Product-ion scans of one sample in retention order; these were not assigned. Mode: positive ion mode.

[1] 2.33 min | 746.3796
strong (>30%): 217.135 244.168 682.355
medium (5-30%): 195.081 218.132 226.157 259.077 475.198 488.286 683.355

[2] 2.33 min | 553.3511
strong (>30%): 211.148 229.154 244.131 245.129
medium (5-30%): 183.150 212.107 213.120 230.118 377.220 440.256

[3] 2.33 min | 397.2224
strong (>30%): 110.073 183.145 229.155
medium (5-30%): 71.070 155.092 217.115 220.114 226.121 233.104 266.126

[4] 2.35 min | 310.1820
strong (>30%): 147.115 217.135 244.167
medium (5-30%): 70.070 120.084 129.104 130.089 181.089 226.157 245.178

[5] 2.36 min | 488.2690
strong (>30%): 120.082 217.136 244.133 245.131 341.186
medium (5-30%): 98.062 121.088 147.076 218.141 342.192

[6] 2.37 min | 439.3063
strong (>30%): 183.148 211.144 213.129 229.158 326.210
medium (5-30%): 86.096 116.073 212.142 230.162 245.137

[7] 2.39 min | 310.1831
strong (>30%): 147.115 217.137 244.170
medium (5-30%): 70.067 84.083 104.054 120.082 153.101 226.158 300.167

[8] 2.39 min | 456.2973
strong (>30%): 197.132 226.121 242.152 357.214
medium (5-30%): 169.136 198.125 243.140 244.137 260.163 340.193

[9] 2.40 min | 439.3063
strong (>30%): 183.151 211.146 229.157 326.210
medium (5-30%): 70.066 86.096 98.062 212.152 327.217 337.143

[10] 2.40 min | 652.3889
strong (>30%): 314.172
medium (5-30%): 208.109 217.121 229.158 244.131 276.176 315.176 322.178 339.206 634.353

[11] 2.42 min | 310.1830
strong (>30%): 70.066 147.115 217.136 244.168
medium (5-30%): 84.083 104.055 120.083 130.087 226.159 300.174

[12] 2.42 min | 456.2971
strong (>30%): 115.093 197.130 226.121 242.151 243.136 260.167 263.144 340.189 357.217 360.190

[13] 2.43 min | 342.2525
strong (>30%): 229.158
medium (5-30%): 70.066 86.095 183.152 212.089 217.114 230.160
weak (<5%): 194.122 210.075 214.076

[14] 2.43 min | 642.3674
strong (>30%): 198.122 226.123 355.165 472.237
medium (5-30%): 227.129 258.117 356.154 357.175 455.215 473.245

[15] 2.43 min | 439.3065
strong (>30%): 183.153 211.149 229.155 326.210
medium (5-30%): 70.067 86.098 116.073 195.109 213.127 327.208

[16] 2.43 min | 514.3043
strong (>30%): 229.157
medium (5-30%): 159.078 187.075 230.158
weak (<5%): 183.150 284.127

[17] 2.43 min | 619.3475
strong (>30%): 244.166 376.169
medium (5-30%): 129.100 201.104 229.102 245.166 328.171 358.159 391.235 488.281

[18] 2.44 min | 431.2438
strong (>30%): 120.085 141.105 169.100 217.140 244.166
medium (5-30%): 154.081 216.119 245.139 263.144 316.161

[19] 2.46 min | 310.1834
strong (>30%): 84.083 147.114 217.137 244.168
medium (5-30%): 70.065 120.084 130.089 226.155 245.162 300.174

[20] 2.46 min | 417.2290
strong (>30%): 127.089 155.083
medium (5-30%): 70.066 116.070 120.084 128.091 217.135 263.143 274.152 302.151

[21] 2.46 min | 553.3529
strong (>30%): 212.105 229.157
medium (5-30%): 183.150 184.113 211.145 239.140 309.147 325.187 343.198 440.255

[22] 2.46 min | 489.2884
strong (>30%): 136.078 183.153 211.147 233.133 261.125
medium (5-30%): 234.134 245.130 263.138 279.140 376.187

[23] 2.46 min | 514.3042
strong (>30%): 229.157
medium (5-30%): 155.081 159.081 187.074 217.117 230.165 257.137 270.155 354.044 511.245

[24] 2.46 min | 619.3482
strong (>30%): 244.170 376.167
medium (5-30%): 120.082 147.112 201.108 217.135 377.170 391.236 473.215 488.286

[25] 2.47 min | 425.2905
strong (>30%): 169.134 183.153 197.130 211.146
medium (5-30%): 70.067 116.070 212.152 215.146 310.209 312.196

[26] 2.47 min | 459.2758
strong (>30%): 263.142 360.193
medium (5-30%): 70.066 98.062 169.136 197.129 229.150 243.130 264.147 361.195

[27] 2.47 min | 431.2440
strong (>30%): 169.097 217.134 244.167 245.133
medium (5-30%): 116.070 120.084 129.106 141.104 147.115 269.150

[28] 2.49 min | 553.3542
strong (>30%): 212.106 229.157
medium (5-30%): 167.083 183.151 184.110 211.146 230.160 309.149 325.188 440.252

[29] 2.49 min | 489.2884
strong (>30%): 136.078 183.151 211.146 233.131 261.125 279.138
medium (5-30%): 70.068 116.074 212.152 376.184

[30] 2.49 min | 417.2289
strong (>30%): 127.090 155.085
medium (5-30%): 116.074 120.086 128.095 156.092 159.097 244.166 263.140 274.149

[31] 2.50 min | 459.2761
strong (>30%): 263.141 360.194
medium (5-30%): 70.068 169.135 195.111 197.130 213.126 264.142 361.193
weak (<5%): 126.057

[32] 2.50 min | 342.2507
strong (>30%): 229.157
medium (5-30%): 70.068 140.146 183.149 197.162 198.067 210.149 218.152 230.158 285.107

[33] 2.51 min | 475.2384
strong (>30%): 171.079 219.080 229.157
medium (5-30%): 121.084 172.084 189.103 217.123 230.167 231.166 239.088

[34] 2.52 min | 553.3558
strong (>30%): 212.106 229.159
medium (5-30%): 167.084 183.152 211.147 230.161 309.148 325.191 343.200 440.252

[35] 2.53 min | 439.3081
strong (>30%): 183.151 211.147 229.157 326.210
medium (5-30%): 70.067 86.097 98.062 126.058 230.160 327.215

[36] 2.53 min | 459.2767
strong (>30%): 169.136 263.142 360.195
medium (5-30%): 70.066 98.060 170.137 195.112 197.129 264.140 361.196

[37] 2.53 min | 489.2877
strong (>30%): 136.075 183.155 211.148 233.135 245.133 263.144
medium (5-30%): 181.098 184.151 229.155 261.126

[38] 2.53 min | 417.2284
strong (>30%): 127.090 155.083
medium (5-30%): 70.065 116.075 120.083 181.133 217.136 227.133 245.128 303.153

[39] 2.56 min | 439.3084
strong (>30%): 183.152 211.147 229.157 326.210
medium (5-30%): 70.067 86.098 184.154 230.159 327.212
weak (<5%): 212.150

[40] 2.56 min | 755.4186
strong (>30%): 212.106 229.157 440.251
medium (5-30%): 167.083 184.111 230.160 316.154 343.190 423.227 441.252

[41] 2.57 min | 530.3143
strong (>30%): 155.082 229.157
medium (5-30%): 120.080 127.085 217.137 230.166 245.133 286.169 383.231 399.197

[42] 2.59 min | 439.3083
strong (>30%): 183.153 211.148 229.158 326.211
medium (5-30%): 70.066 86.098 98.061 184.154 230.162 327.213

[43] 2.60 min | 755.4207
strong (>30%): 212.107 229.158 440.253
medium (5-30%): 167.085 184.111 213.110 230.160 309.149 316.155 441.254

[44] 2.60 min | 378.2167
strong (>30%): 157.061 167.084 175.069 195.077 203.067 212.104 229.157 300.124 309.147
medium (5-30%): 86.099

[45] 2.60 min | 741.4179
strong (>30%): 155.084 230.116 365.219 484.292 512.283
medium (5-30%): 183.153 231.122 245.133 252.134 337.225

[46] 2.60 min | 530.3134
strong (>30%): 155.082 229.157 286.175
medium (5-30%): 122.002 127.087 183.146 217.135 230.158 287.177 383.234

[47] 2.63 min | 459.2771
strong (>30%): 263.142 360.195
medium (5-30%): 70.064 98.062 169.137 197.133 264.143 361.198
weak (<5%): 72.083 170.141

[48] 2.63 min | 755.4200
strong (>30%): 212.107 229.157 440.253 441.255
medium (5-30%): 184.110 213.100 230.160 244.131 343.208 482.227

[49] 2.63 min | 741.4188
strong (>30%): 230.119 337.224 484.299 512.288
medium (5-30%): 155.085 217.137 245.131 302.159 365.220 594.329

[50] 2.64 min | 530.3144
strong (>30%): 155.083 229.156
medium (5-30%): 86.099 120.085 127.092 183.154 213.133 217.134 286.179 383.232

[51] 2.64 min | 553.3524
strong (>30%): 229.155 326.209
medium (5-30%): 126.069 155.119 183.117 200.136 230.164 324.123 325.188 327.213

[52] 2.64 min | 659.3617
strong (>30%): 344.182
medium (5-30%): 141.106 169.101 199.107 227.106 228.110 247.132 316.159 345.183 491.261

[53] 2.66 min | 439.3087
strong (>30%): 183.153 211.149
medium (5-30%): 70.067 86.098 116.073 184.155 212.150 229.157 326.211
weak (<5%): 324.231

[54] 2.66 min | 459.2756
strong (>30%): 263.142 360.191
medium (5-30%): 70.069 98.062 169.136 195.119 197.130 264.146 361.196 364.216

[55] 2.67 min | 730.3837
strong (>30%): 244.168
medium (5-30%): 147.116 167.084 217.135 226.155 245.170 340.134 459.206 488.285
weak (<5%): 391.236

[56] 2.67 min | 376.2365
strong (>30%): 120.085 229.156
medium (5-30%): 70.067 121.088 182.086 183.145 212.085 217.134 230.160 263.136

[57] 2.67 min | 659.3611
strong (>30%): 141.106 169.099 227.105 344.182
medium (5-30%): 199.112 217.133 229.134 298.155 316.167 345.187

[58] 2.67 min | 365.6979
strong (>30%): 167.081 244.167
medium (5-30%): 84.083 120.080 122.065 129.103 147.117 148.087 217.137 226.165

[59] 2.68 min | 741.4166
strong (>30%): 217.135 230.116 337.228 365.221 484.289 512.291
medium (5-30%): 155.085 183.152 240.174 245.133

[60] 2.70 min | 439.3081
strong (>30%): 183.152 211.146
medium (5-30%): 70.067 86.098 116.073 184.155 212.149 229.156 326.208
weak (<5%): 98.061

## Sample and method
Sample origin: Pseudomonas aeruginosa
Mass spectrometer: microTOF LC
Study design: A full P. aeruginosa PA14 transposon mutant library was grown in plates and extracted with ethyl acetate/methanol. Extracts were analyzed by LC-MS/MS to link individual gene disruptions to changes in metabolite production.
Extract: ethyl acetate/methanol
Strain: PA14
Genotype: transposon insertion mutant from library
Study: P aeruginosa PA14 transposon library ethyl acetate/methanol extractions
